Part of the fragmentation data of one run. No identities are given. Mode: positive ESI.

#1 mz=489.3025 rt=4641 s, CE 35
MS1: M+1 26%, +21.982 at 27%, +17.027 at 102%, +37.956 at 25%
146.9864 10
215.1522 15
221.1455 7
233.2019 13
251.1652 24
269.0717 5
289.3513 8
307.3308 3
325.2827 100
471.3180 38

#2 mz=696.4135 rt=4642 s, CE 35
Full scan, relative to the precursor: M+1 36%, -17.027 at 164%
217.1924 7
305.9608 5
314.9800 9
333.3228 6
337.0299 7
362.4119 8
384.3802 6
386.2177 5
419.1485 9
441.1033 5
451.5374 8
488.1564 6
515.8382 9
516.6777 20
542.3821 6
554.7048 5
570.4567 7
582.1219 7
583.1140 16
597.4990 7
605.4427 12
618.0135 11
630.3503 7
636.3790 6
637.7363 5
640.3621 8
652.5425 9
659.0563 9
660.7055 5
664.3981 21
665.7224 8
666.3600 7
667.5639 7
673.3357 15
677.5973 100
678.5480 19

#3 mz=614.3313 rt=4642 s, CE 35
249.2120 18
273.3406 15
307.1070 23
335.3192 26
341.4114 97
342.4244 22
353.1019 14
364.9164 14
375.2820 14
419.3112 21
429.2439 33
437.5378 18
447.0142 17
453.2119 15
459.9291 15
477.2742 13
481.9180 24
484.2592 44
498.1784 24
503.3458 13
523.4451 14
526.3124 19
533.2062 15
540.6923 13
552.2392 16
555.2291 25
557.1591 25
561.3770 24
568.5514 26
576.3532 18
577.4848 25
579.4703 20
595.4207 85
596.4513 100
598.4799 20
599.7600 12

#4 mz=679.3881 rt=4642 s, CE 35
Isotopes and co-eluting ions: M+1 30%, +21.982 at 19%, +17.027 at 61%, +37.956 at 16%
289.2030 7
315.3102 7
317.1470 11
321.6571 10
350.1137 21
351.3726 8
366.9170 21
368.1165 20
406.9384 14
408.9106 15
423.4126 7
450.4539 9
482.3935 8
494.5641 17
551.1360 18
553.7752 9
563.9341 9
567.3118 19
570.6054 8
575.6603 8
577.9059 7
580.6638 12
582.2231 10
583.3797 8
599.3611 15
618.2637 10
619.4096 18
620.4353 12
622.1363 18
623.4001 20
636.5421 13
637.4344 9
642.4415 15
648.2980 19
660.9664 9
662.4765 100

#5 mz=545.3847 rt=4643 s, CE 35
161.1267 3
209.0745 3
213.0468 2
233.0917 2
256.1721 9
273.2088 100
283.1517 2
307.2506 4
308.9992 6
317.1343 6
357.3533 6
359.1625 3
363.2518 4
365.1492 8
383.2724 15
386.4329 2
402.3273 3
417.3550 5
433.3109 2
441.4515 2
447.1814 3
453.4937 5
455.2946 5
475.2411 6
485.2242 3
499.2293 4
500.2515 4
501.2668 5
508.6543 2
509.4602 3
518.3721 3
526.6484 8
527.3748 40
528.3111 8
536.0397 9
536.6931 2

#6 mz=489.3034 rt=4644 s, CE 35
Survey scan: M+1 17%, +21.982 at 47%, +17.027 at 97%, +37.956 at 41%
147.0066 11
215.2471 10
221.0870 4
233.1218 6
251.2595 23
269.1335 5
289.1862 5
307.1754 5
325.2342 100
453.3165 2
471.3570 30

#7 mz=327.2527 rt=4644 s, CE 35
97.1055 2
111.0279 3
123.1249 2
128.9767 4
143.0957 3
151.0026 3
169.1260 2
174.9130 4
183.1203 2
197.1347 2
213.0848 5
217.2623 14
227.0537 5
235.2063 24
237.2256 2
249.1253 9
250.8661 17
253.2363 4
281.1356 4
291.3006 3
309.2328 100
310.3640 2

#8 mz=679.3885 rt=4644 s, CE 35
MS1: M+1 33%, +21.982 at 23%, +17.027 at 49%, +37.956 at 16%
257.2939 11
323.0430 13
333.1245 10
367.3357 28
368.2369 13
369.3072 21
374.3875 10
386.3680 25
397.9114 12
408.4303 19
413.4398 15
425.2826 11
427.2682 32
443.1460 11
492.9413 29
496.5261 12
499.4994 21
503.9181 43
535.4998 13
541.3080 22
543.7769 14
546.3819 12
549.8238 22
569.6408 11
581.6874 11
595.7155 12
598.3638 13
633.1328 16
636.1777 49
644.5760 15
648.7278 17
653.1252 16
661.7302 47
662.4997 100
666.5719 12
671.6514 22

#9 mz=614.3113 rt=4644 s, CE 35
202.9054 12
307.2267 12
323.1823 17
328.3856 17
331.2533 21
341.1075 40
349.2655 12
353.0724 25
369.2222 19
370.6563 37
393.4644 14
405.7874 11
411.3084 11
437.3099 21
460.7174 13
471.2617 36
479.5875 23
481.3019 16
483.4741 21
489.5244 12
499.5644 16
513.7457 27
532.5269 20
540.0953 29
553.6221 21
554.6101 16
567.5070 30
569.4634 26
570.5140 24
578.6180 33
581.2947 12
582.7508 27
595.3716 100
596.4114 82
598.8199 16
600.1009 14

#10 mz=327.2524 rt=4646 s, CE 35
109.0956 2
110.9626 3
129.0600 4
137.0857 2
141.0455 2
143.0009 3
151.1012 2
155.0640 3
174.9086 3
213.1721 5
217.1364 16
219.1223 2
227.1287 5
235.2104 29
237.2797 3
249.1943 8
250.9921 15
253.2083 5
281.1699 4
291.2095 5
299.3506 2
309.2227 100
310.2927 2

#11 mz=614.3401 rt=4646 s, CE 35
323.2471 13
324.1961 13
329.8724 11
341.3524 66
342.3289 12
360.7440 31
382.3407 22
412.1378 15
417.4310 14
463.2568 15
480.3597 13
482.9717 11
485.7603 20
504.6665 25
509.7274 10
511.8658 15
514.2633 22
531.5678 13
532.2346 15
540.3448 11
551.9433 17
555.4999 26
561.2830 15
567.5015 31
570.3528 20
571.6031 20
574.9048 15
576.2747 11
578.6768 14
581.1271 13
583.0718 40
585.2387 16
595.3352 66
596.3197 100
597.3647 36
599.3898 15

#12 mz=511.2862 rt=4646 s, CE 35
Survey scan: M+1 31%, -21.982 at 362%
184.9899 13
203.1214 68
227.1222 9
250.9437 9
259.0578 100
275.2960 14
287.2729 12
287.9034 12
309.1685 9
313.3806 9
331.3030 10
335.2193 8
349.3934 67
359.7499 38
369.3588 22
374.2124 7
391.3723 14
407.2950 14
409.4830 8
411.3903 12
423.4883 18
425.2881 7
428.0929 18
440.3980 12
447.2980 10
451.3212 7
452.9600 11
465.2679 33
473.2377 19
475.4901 22
488.8728 10
492.5641 36
493.3449 70
494.4645 8
502.3793 8
503.1854 8

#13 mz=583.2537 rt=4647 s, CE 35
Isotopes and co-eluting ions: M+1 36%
297.2131 3
352.2939 3
402.2641 23
415.3660 3
522.6918 3
523.3477 10
537.3465 5
539.3885 3
547.5274 4
548.4152 9
553.2725 2
554.4101 4
555.4476 2
564.7869 9
565.4153 93
566.3578 11
568.3079 100
569.4346 10

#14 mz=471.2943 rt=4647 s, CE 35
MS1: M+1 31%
147.0309 6
149.1709 6
161.0140 6
183.0772 5
201.2303 5
213.1648 5
215.2022 4
217.1632 19
218.1133 8
219.1720 6
227.1655 5
233.2534 9
235.2004 21
259.2251 5
271.3135 5
283.2559 4
289.3269 6
301.3605 6
307.3228 10
309.3078 100
310.3188 35
319.2354 7
325.2341 12
326.3164 5
337.3180 5
343.2654 14
344.2898 5
351.4321 6
361.3368 8
379.2454 11
417.2995 29
418.4237 16
435.3578 31
436.3056 12
453.2933 53
454.3034 27

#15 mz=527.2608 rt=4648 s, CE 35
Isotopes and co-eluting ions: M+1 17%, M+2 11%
163.1012 7
200.9703 6
209.2319 10
211.1656 7
225.0190 9
271.9543 7
275.1090 37
283.3522 7
291.3393 9
293.0074 46
327.3369 7
347.9145 15
350.4269 7
351.0884 13
353.6552 10
377.1300 7
383.2474 9
385.3085 8
386.2563 6
402.3546 8
437.1918 14
439.6784 7
444.7906 10
445.8234 21
447.6893 7
453.7302 7
460.7275 9
475.3768 17
480.6810 17
483.1088 8
483.9458 13
503.7769 14
508.7271 47
509.5504 100
510.4170 7
518.0823 22

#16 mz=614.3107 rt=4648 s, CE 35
253.2576 8
307.0497 16
309.3250 21
323.0873 12
341.3144 48
360.1869 20
367.2995 11
377.1028 12
391.3516 10
412.8473 8
426.3317 13
431.2358 10
441.2151 9
464.9659 10
470.3915 19
479.2892 19
485.0899 12
488.5138 19
496.1144 8
510.6882 11
513.4785 11
517.4054 13
520.8603 13
539.7175 11
542.4265 9
547.3864 14
548.2736 16
553.3221 11
567.8796 14
568.6435 23
570.4318 12
585.3259 8
595.4798 100
596.3954 70
599.1778 12
605.3398 7

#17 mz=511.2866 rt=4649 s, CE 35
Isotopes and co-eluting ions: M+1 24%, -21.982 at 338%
159.1886 6
184.9834 25
203.0306 100
203.9834 7
213.0795 6
259.1965 78
267.1630 7
278.1207 7
285.0213 7
287.1217 15
287.9620 10
315.3581 5
317.0970 6
333.1855 7
335.0507 9
338.0233 5
339.2886 9
349.3645 59
369.3185 7
377.1021 8
393.2565 5
407.3256 18
437.2904 10
446.6808 5
449.2452 5
451.3073 6
455.0038 7
465.3860 7
467.4144 9
469.8226 7
474.8190 7
481.3690 13
483.1880 9
492.5715 34
493.4811 88
501.8159 8

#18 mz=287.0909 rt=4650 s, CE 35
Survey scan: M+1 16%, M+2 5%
201.0178 3
202.1692 6
203.0300 100

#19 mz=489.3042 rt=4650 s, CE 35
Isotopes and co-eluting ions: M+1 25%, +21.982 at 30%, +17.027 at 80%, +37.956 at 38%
138.1505 4
146.9612 24
148.0541 5
166.1890 4
215.2441 18
216.2239 16
221.1301 12
233.1135 9
234.1237 9
251.1573 28
252.2697 18
269.0782 16
270.1683 8
289.3522 7
290.3181 8
295.3534 6
307.2515 11
308.3244 12
325.2279 85
326.3082 100
333.2816 5
359.6786 23
379.4464 4
415.9894 4
429.0692 5
431.3053 9
432.3496 5
439.8875 5
446.3166 4
447.3136 6
453.1977 9
462.2747 4
463.2220 5
471.3116 23
472.3548 60
473.3362 5

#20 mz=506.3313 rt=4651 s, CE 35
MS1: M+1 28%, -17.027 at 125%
194.9748 19
271.0618 9
273.1767 5
301.0949 6
305.2302 7
306.8330 10
310.1992 10
313.3218 7
327.1804 7
328.2303 8
335.2752 5
344.8573 5
351.2396 8
380.0350 10
395.3575 6
415.3716 31
429.6704 8
433.4787 8
435.1678 5
448.3610 8
449.4249 28
461.3296 9
464.3611 5
465.8031 6
471.2411 10
472.4019 33
475.8534 10
478.0199 5
479.4439 12
484.1540 6
489.3214 100
490.2859 7
492.3889 6
493.2285 8
495.1865 5
497.7386 35

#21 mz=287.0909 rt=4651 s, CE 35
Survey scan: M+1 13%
201.0717 4
202.9418 100

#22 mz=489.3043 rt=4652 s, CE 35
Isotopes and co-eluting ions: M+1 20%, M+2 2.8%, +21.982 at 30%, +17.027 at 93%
146.1075 4
147.0409 6
159.1223 7
169.0541 6
192.1093 3
215.2333 11
221.1958 5
222.2627 5
233.1066 18
234.2913 5
251.0801 20
270.1500 7
289.3259 6
290.2800 5
291.1066 5
301.8427 4
308.3834 20
309.1139 6
325.1970 75
326.2761 100
349.2527 5
355.3469 4
360.0294 20
386.4263 4
398.3160 3
408.6622 3
441.2198 3
444.3934 8
453.3918 6
454.8962 8
461.4650 4
471.3718 16
472.3621 89
473.5093 8
474.8474 5
481.1123 8

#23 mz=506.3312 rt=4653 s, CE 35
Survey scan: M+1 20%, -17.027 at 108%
165.1088 6
194.9430 35
250.1164 5
255.2484 5
271.2686 8
273.1187 5
287.3050 6
299.2256 5
309.1683 7
311.0612 6
313.2811 9
327.1771 5
327.8651 8
349.1637 4
351.6689 4
399.3078 7
416.2768 4
423.0107 5
435.2507 7
443.3886 5
447.2924 17
448.4178 11
449.4086 6
451.4518 7
461.3600 17
466.2018 6
467.8776 4
472.1284 48
473.7907 8
478.9220 6
479.5627 10
484.9213 5
489.2150 100
490.0942 12
491.2658 6
497.9985 53

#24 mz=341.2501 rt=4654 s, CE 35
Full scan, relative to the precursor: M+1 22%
109.1332 2
121.0523 4
135.1334 3
149.0898 2
161.0803 2
231.0915 2
245.2932 2
247.2798 5
305.2502 3
323.2539 100

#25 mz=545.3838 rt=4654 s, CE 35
256.3118 8
264.8320 5
273.2394 100
303.3488 4
309.0124 12
311.0775 5
313.3917 4
347.3004 4
349.0225 8
351.2421 3
359.3860 6
364.1851 4
365.1500 10
367.3187 3
373.3888 4
381.3767 7
382.2184 4
383.1646 35
384.3896 6
401.8002 4
406.2905 7
410.4154 5
420.0141 6
446.6827 5
453.2951 10
454.7960 7
471.5328 6
487.2068 5
494.9329 4
501.2969 8
509.4080 4
517.4705 7
518.3552 3
526.1904 5
527.3655 62
528.4489 12

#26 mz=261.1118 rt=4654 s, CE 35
193.0831 7
205.0830 100

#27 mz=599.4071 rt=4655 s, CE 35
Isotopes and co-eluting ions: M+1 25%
221.1021 20
233.1645 11
273.2970 4
281.3298 10
345.2802 5
362.3458 5
377.3975 5
391.3392 9
415.0067 5
418.1809 7
423.4401 5
425.2471 4
427.4574 7
441.5408 4
455.7890 7
474.4096 5
483.2496 4
489.4421 11
493.3027 4
499.4523 4
501.3654 5
507.4287 83
512.9550 4
525.2508 7
539.3099 6
541.2587 5
550.3398 4
553.1372 5
555.3821 7
561.3100 6
563.3990 22
564.2837 5
581.3168 100
582.3709 8
584.4902 10
585.2444 4

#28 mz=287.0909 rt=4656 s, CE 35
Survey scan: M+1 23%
201.0266 3
202.9732 100
204.0034 13

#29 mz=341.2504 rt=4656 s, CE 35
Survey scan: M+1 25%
109.0387 2
121.0805 3
135.1169 4
147.0680 3
149.0612 2
161.1001 2
247.2718 5
281.3312 2
305.2305 2
323.2529 100

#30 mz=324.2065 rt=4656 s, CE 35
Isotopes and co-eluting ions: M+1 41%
212.1162 3
268.1339 100

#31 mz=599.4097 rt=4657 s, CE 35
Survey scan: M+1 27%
207.1453 5
209.2193 5
221.2027 7
239.2325 4
273.3268 4
281.2024 4
287.2557 5
289.1951 4
299.3607 5
335.1763 6
353.4120 5
371.3008 5
377.3976 9
387.1998 5
389.3421 4
391.4119 12
412.8626 4
415.3931 10
418.4163 9
423.4846 4
427.3187 4
441.4148 12
487.3461 6
507.4087 91
515.6233 5
520.9478 5
523.6306 4
539.3137 5
543.3885 6
555.4230 8
561.4052 5
563.3931 17
580.6790 14
581.4892 100
582.4556 5
584.2953 5

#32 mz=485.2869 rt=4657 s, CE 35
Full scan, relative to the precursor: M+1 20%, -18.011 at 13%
144.8793 11
177.1284 13
227.2660 12
243.1582 11
255.9360 17
258.9987 13
271.1266 12
273.3419 17
276.9989 13
289.2111 23
293.1407 10
294.9046 13
297.3310 12
313.3711 24
314.2936 18
336.7120 10
341.1931 29
342.3243 13
351.3231 14
353.3369 13
361.2508 15
366.8081 22
368.8958 22
379.0992 16
393.4525 12
417.6825 21
421.3755 21
424.8141 13
428.4911 15
431.4245 14
436.0869 32
441.5350 21
449.3078 27
466.5390 70
467.3994 100
475.8517 45

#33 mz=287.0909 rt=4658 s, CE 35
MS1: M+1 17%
201.0157 3
202.1923 5
203.1039 100
204.0099 12

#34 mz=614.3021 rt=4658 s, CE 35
307.1982 15
309.2599 14
341.3275 18
343.3682 14
357.9000 16
361.0227 12
395.1585 47
398.8646 14
407.4754 12
435.0248 16
443.7038 16
445.3198 11
449.2712 16
462.9258 11
474.4039 20
475.4381 12
484.5264 36
490.3347 23
523.4854 15
529.2009 12
537.6142 15
546.6816 15
553.6616 32
564.8434 22
571.2811 12
573.7183 28
578.2191 47
579.3774 17
581.3607 27
583.2292 13
586.1334 12
591.1793 23
594.8620 46
595.4946 100
596.5284 77
605.7528 14

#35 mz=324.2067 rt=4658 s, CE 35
212.0918 3
268.2010 100

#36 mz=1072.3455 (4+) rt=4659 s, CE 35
344.4013 17
373.2274 9
409.4465 5
449.1360 5
569.6451 6
607.2056 13
643.3201 7
645.7345 13
737.3932 10
747.4648 6
762.2139 10
795.6066 13
824.0748 7
827.9957 7
833.6580 8
841.3600 30
843.1177 23
844.7883 14
903.4733 6
908.7987 34
937.4109 13
946.7013 8
981.0668 10
984.3000 8
996.9940 7
1026.2732 11
1036.6685 18
1210.4650 6
1235.0210 100
1259.4724 52
1260.4092 22
1293.0564 8
1300.8407 9
1458.0626 4
1660.9895 6
1864.7704 6

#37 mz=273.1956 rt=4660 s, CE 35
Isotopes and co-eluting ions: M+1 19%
144.0437 100
160.9838 69
256.1858 35

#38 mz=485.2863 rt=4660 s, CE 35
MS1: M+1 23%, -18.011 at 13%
227.1388 11
262.7717 7
272.0848 6
277.1357 24
290.2337 6
292.9883 10
311.0434 6
312.7810 7
317.2778 6
350.8114 13
354.8433 10
366.2290 7
371.2267 7
373.1026 6
375.2345 9
383.2303 15
385.2100 11
387.0836 8
393.2281 15
396.3775 6
397.2892 7
401.2405 6
407.2508 8
411.2711 17
423.4071 6
425.6836 10
427.2813 12
439.4215 14
440.4508 6
441.3736 11
443.9121 19
449.0574 20
456.7855 6
466.3386 11
467.2147 100
475.7777 7

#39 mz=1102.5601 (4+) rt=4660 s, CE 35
356.3235 13
658.3561 28
730.7708 15
760.6722 33
784.5730 19
811.8004 61
865.7738 8
897.9594 10
940.4636 97
972.6122 35
973.6401 33
996.5140 12
1027.4498 16
1058.9038 51
1066.5730 53
1080.4305 32
1084.4402 100
1085.3025 13
1104.4578 29
1425.8392 91
1808.8944 23

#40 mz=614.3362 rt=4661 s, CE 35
263.1466 13
287.3502 10
315.0439 9
328.2416 14
335.1324 13
337.3264 7
342.7173 13
352.9798 7
371.3220 10
396.1998 8
407.2407 12
415.5101 9
457.4205 10
479.3099 18
512.0680 8
513.2986 17
515.1614 9
537.3184 12
538.4551 8
539.5300 15
540.4412 24
543.2834 8
549.3712 8
550.1640 10
557.0419 19
567.6972 8
568.4770 17
569.5118 21
572.3245 13
577.3903 23
578.4641 12
581.4567 17
582.5709 11
595.3069 77
596.2432 100
604.8256 8

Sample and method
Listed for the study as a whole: Petroselinum crispum, blank sample
Instrument: LTQ-FT (Thermo Fisher Scientific)
This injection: cultivar: Paramount; treatment: cultivation shelf grown; tissue: shoot
Title: LC-MS analysis of parsley
